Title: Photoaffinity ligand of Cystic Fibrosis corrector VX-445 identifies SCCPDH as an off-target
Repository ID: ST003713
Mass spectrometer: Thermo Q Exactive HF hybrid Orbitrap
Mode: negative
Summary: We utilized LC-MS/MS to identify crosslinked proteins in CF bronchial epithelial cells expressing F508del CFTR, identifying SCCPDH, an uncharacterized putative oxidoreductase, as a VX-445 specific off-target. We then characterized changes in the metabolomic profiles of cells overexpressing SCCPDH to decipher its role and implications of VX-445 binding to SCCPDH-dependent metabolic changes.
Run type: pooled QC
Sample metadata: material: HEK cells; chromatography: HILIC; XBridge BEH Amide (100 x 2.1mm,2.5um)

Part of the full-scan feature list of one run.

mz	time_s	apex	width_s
885.175	602	2.3e4	5
112.985	602	2.2e5	7
89.024	602	1.8e5	3
133.013	603	1.3e5	30
134.027	603	3.3e4	6
465.109	603	2.5e4	5
223.064	603	2.8e4	6
243.042	603	7.7e4	8
481.090	603	2.4e4	6
438.996	604	2.5e4	8
195.051	604	1.1e5	13
341.019	604	4.7e4	9
132.867	605	1.1e5	4
104.025	605	3.9e4	123
335.063	605	4.5e4	5
90.010	606	5.5e4	25
146.938	607	7.2e4	13
132.867	608	1.4e5	3
106.041	608	5.6e4	4
112.985	609	2.2e5	5
132.867	609	1.5e5	1
132.867	610	1.5e5	1
174.955	611	2.3e5	1
112.985	611	2.2e5	6
533.106	612	5.6e4	6
216.928	612	4.0e4	11
134.865	612	5.1e4	18
136.862	613	5.4e4	14
338.067	613	2.9e4	6
314.906	614	3.3e4	12
132.867	614	1.8e5	5
445.054	615	2.6e4	5
134.864	616	9.4e4	16
132.867	616	1.7e5	3
89.024	616	1.5e5	4
96.960	616	8.8e4	3
558.065	616	8.5e4	6
160.975	617	5.6e4	1
130.983	618	1.9e5	1
160.841	618	2.4e4	3
210.950	618	7.4e4	2
160.982	618	5.2e4	1
126.880	619	3.5e4	3
180.899	619	2.8e4	3
170.870	619	2.3e4	3
128.877	619	2.3e4	3
190.928	619	1.0e5	27
132.980	619	8.2e4	2
226.966	619	4.8e4	9
146.938	620	7.0e4	18
235.926	620	4.1e4	4
180.973	620	3.3e4	11
289.949	620	1.0e5	4
304.909	620	8.6e4	6
262.930	620	7.6e4	3
274.963	620	5.6e4	3
175.968	620	5.5e4	4
500.920	620	9.3e4	5
501.921	620	5.2e4	3
392.905	620	3.4e4	4
742.802	620	3.0e4	5
340.946	620	2.6e4	5
274.963	621	6.5e4	2
502.917	621	5.0e4	4
159.976	621	2.6e4	3
160.982	621	1.8e5	3
112.985	621	1.7e5	2
210.950	621	1.4e5	4
164.944	621	1.1e5	6
288.937	621	5.4e4	9
164.934	621	1.4e5	1
388.937	622	1.2e5	6
275.957	622	7.6e4	7
120.954	622	3.3e4	10
278.925	622	7.2e4	8
192.939	622	4.8e4	8
337.520	622	3.2e4	3
148.949	623	5.5e4	8
244.964	623	3.2e4	6
789.034	623	3.1e4	4
98.907	623	2.5e4	9
274.963	623	6.0e4	3
276.954	623	4.5e4	6
617.561	623	9.2e4	4
165.935	623	7.9e4	5
404.496	623	4.3e4	5
404.997	623	4.2e4	4
506.876	623	2.6e4	5
675.053	623	1.5e5	5
86.994	623	6.0e4	5
362.507	623	3.1e4	4
393.897	623	2.9e4	4
371.508	623	2.4e4	4
336.521	624	1.6e5	5
89.024	624	1.6e5	8
102.988	624	6.9e4	8
370.508	624	6.1e4	4
427.499	624	3.1e4	4
628.057	624	2.6e4	8
98.956	624	2.0e5	2
210.940	624	2.0e5	4
278.915	624	1.8e5	4
136.939	624	8.9e4	4
158.982	624	6.0e4	5
194.927	624	5.1e4	2
704.043	624	4.3e4	4
430.477	624	2.8e4	5
617.060	624	1.4e5	4
116.985	624	1.2e5	7
392.896	624	6.0e4	4
393.511	624	5.9e4	5
788.031	624	5.9e4	5
262.902	624	4.6e4	4
97.959	624	4.4e4	5
151.521	624	2.8e4	6
651.048	624	2.8e4	4
78.959	624	2.0e5	3
98.964	624	4.4e4	5
120.944	624	4.3e4	4
430.977	624	2.5e4	1
98.956	625	2.2e5	3
166.932	625	8.1e4	4
396.489	625	3.8e4	4
194.927	625	5.6e4	2
726.012	625	3.7e4	3
666.045	625	3.0e4	4
262.912	625	2.9e4	7
677.029	625	2.4e4	5
112.985	625	1.8e5	5
158.984	626	2.6e4	9
78.959	627	2.1e5	2
106.040	628	7.2e4	1
78.959	628	2.1e5	7
112.985	628	2.0e5	1
89.024	628	1.6e5	1
174.955	628	2.2e5	3
164.934	629	9.7e4	2
248.078	630	3.6e4	14
159.979	632	1.3e5	2
112.985	632	1.9e5	6
132.867	633	1.9e5	6
259.023	634	1.7e5	9
159.979	634	6.6e4	5
132.867	635	2.2e5	2
112.985	636	2.0e5	2
132.867	638	2.2e5	2
112.985	638	2.1e5	2
190.928	638	8.4e4	3
89.024	639	1.4e5	3
112.985	640	2.2e5	3
78.959	640	2.2e5	9
91.030	641	2.8e4	190
190.928	642	9.1e4	5
158.978	643	1.9e5	12
231.932	644	5.9e4	27
190.928	644	8.5e4	1
89.024	645	1.5e5	7
190.928	645	9.6e4	17
587.031	645	4.0e4	8
685.009	645	2.7e4	9
425.081	646	5.2e4	6
121.040	647	2.9e4	60
195.051	647	3.1e4	32
133.014	648	3.3e4	30
191.019	648	1.4e5	15
146.938	649	6.2e4	15
536.069	650	2.7e4	6
146.938	651	6.3e4	6
164.956	652	3.3e4	32
112.985	652	2.2e5	4
216.928	653	3.5e4	28
132.867	653	2.2e5	6
78.959	654	2.2e5	20
90.010	654	5.4e4	29
353.005	654	3.9e4	8
588.076	655	1.2e5	7
158.978	656	1.0e5	9
146.938	657	6.4e4	1
176.935	657	2.9e4	29
112.985	658	2.1e5	11
132.867	658	1.7e5	1
612.149	658	6.2e4	7
191.019	658	1.5e5	8
194.946	658	5.9e4	28
90.010	660	5.0e4	7
146.961	660	5.9e4	18
146.938	661	6.4e4	5
132.867	662	1.9e5	4
190.928	663	9.0e4	2
178.948	664	7.7e4	2
158.978	665	7.8e4	8
146.965	665	2.4e4	19
372.902	665	4.7e4	11
118.965	666	1.0e5	3
310.880	667	8.0e4	13
164.927	667	5.2e4	17
242.943	667	4.2e4	17
305.917	667	2.6e4	7
170.870	667	3.1e4	6
178.948	667	1.3e5	3
